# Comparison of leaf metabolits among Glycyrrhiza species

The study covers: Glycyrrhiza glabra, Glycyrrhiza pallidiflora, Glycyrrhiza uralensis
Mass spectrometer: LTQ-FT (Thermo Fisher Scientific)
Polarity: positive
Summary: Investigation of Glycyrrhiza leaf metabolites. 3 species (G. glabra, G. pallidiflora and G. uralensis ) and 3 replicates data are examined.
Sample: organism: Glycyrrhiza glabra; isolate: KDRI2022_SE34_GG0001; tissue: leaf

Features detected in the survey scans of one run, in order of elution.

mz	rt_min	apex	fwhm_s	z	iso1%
384.225	45.39	3.2e4	7	-	-
409.237	45.39	2.9e4	4	-	-
273.113	45.41	1.2e5	5	1	20
341.167	45.41	1.2e5	12	1	29
341.172	45.41	7.9e4	12	-	-
810.496	45.41	7.3e4	11	1	64
329.175	45.41	6.7e4	7	1	20
398.246	45.41	4.0e4	9	-	-
273.107	45.43	4.4e4	11	1	9
285.112	45.45	4.1e4	12	-	-
365.211	45.45	3.2e4	11	-	-
409.238	45.48	8.7e4	9	1	40
465.285	45.48	5.9e4	11	1	32
383.212	45.52	1.3e5	12	1	26
259.097	45.52	1.1e5	12	1	18
383.227	45.52	9.8e4	11	1	20
315.152	45.52	5.7e4	12	1	21
327.159	45.52	4.7e4	14	1	23
259.092	45.52	3.4e4	12	1	18
451.271	45.52	2.8e4	9	1	35
259.095	45.52	2.6e4	11	1	23
451.279	45.52	2.4e4	7	-	-
659.431	45.61	1.1e5	8	1	35
861.499	45.61	9.9e4	17	1	44
667.291	45.61	3.7e4	17	1	42
861.481	45.61	2.8e4	21	1	46
425.232	45.61	2.8e4	6	1	45
861.450	45.61	2.5e4	10	1	45
877.494	45.63	1.0e5	17	1	44
442.246	45.63	9.6e4	10	1	30
871.441	45.63	9.3e4	7	1	51
866.486	45.63	7.0e4	8	1	76
308.001	45.63	4.6e4	11	-	-
429.298	45.63	4.5e4	8	-	-
673.417	45.63	4.3e4	8	1	45
463.188	45.63	4.0e4	10	-	-
447.201	45.63	3.2e4	8	1	29
793.432	45.63	3.1e4	10	1	60
815.414	45.63	2.9e4	10	1	47
447.209	45.63	2.8e4	8	-	-
877.443	45.63	2.7e4	19	1	48
871.390	45.63	2.6e4	7	1	54
380.032	45.63	2.5e4	14	-	-
810.459	45.66	4.9e4	11	1	52
877.476	45.68	3.3e4	16	1	37
893.488	45.73	3.0e4	21	1	46
595.197	45.75	7.5e4	17	1	55
773.410	45.75	4.5e4	9	1	71
347.219	45.75	2.6e4	8	-	-
721.338	45.78	9.6e4	16	1	42
383.222	45.78	6.3e4	7	-	-
872.539	45.78	4.1e4	15	-	-
751.349	45.78	3.1e4	28	1	43
856.543	45.78	2.6e4	18	-	-
679.254	45.78	2.4e4	20	-	-
405.168	45.87	4.1e4	10	-	-
400.212	45.90	5.1e4	7	1	23
484.270	45.92	8.3e4	12	1	32
235.177	45.92	2.6e4	22	-	-
467.243	45.97	3.1e4	11	1	26
371.186	45.97	3.0e4	9	1	32
413.196	45.97	2.9e4	7	1	26
430.210	46.00	4.7e4	10	1	28
430.218	46.00	3.0e4	10	1	41
489.209	46.00	2.7e4	12	-	-
451.152	46.02	1.3e5	10	1	15
435.165	46.02	8.0e4	10	1	20
397.227	46.02	6.6e4	12	1	22
1018.596	46.04	9.6e4	9	1	56
376.038	46.04	7.4e4	9	1	21
273.112	46.04	3.9e4	12	1	13
456.275	46.04	3.0e4	9	1	29
1023.551	46.07	7.8e4	9	1	46
235.181	46.07	4.8e4	54	-	-
467.207	46.07	2.7e4	8	-	-
1125.686	46.12	5.4e4	41	-	-
904.529	46.12	3.2e4	11	1	57
1123.596	46.12	2.9e4	42	1	71
1007.557	46.15	1.4e5	11	1	59
1002.602	46.15	9.7e4	11	1	60
861.499	46.15	8.6e4	11	1	57
909.483	46.15	3.3e4	9	1	56
383.222	46.18	1.0e5	9	1	22
308.001	46.18	4.2e4	34	1	14
315.159	46.20	6.6e4	8	-	-
856.543	46.20	3.4e4	11	1	36
413.302	46.20	3.3e4	9	-	-
498.322	46.20	2.5e4	9	1	33
484.254	46.22	9.6e4	12	1	28
467.243	46.22	3.9e4	7	1	18
991.562	46.25	4.4e4	12	1	47
955.462	46.27	4.6e4	10	1	74
986.607	46.27	4.6e4	10	1	48
414.306	46.27	2.6e4	6	-	-
271.096	46.29	8.6e4	10	1	19
487.209	46.29	6.4e4	10	1	23
489.209	46.32	8.3e4	14	1	34
271.091	46.32	6.2e4	11	1	16
845.504	46.32	5.4e4	17	1	59
793.396	46.32	3.4e4	10	1	61
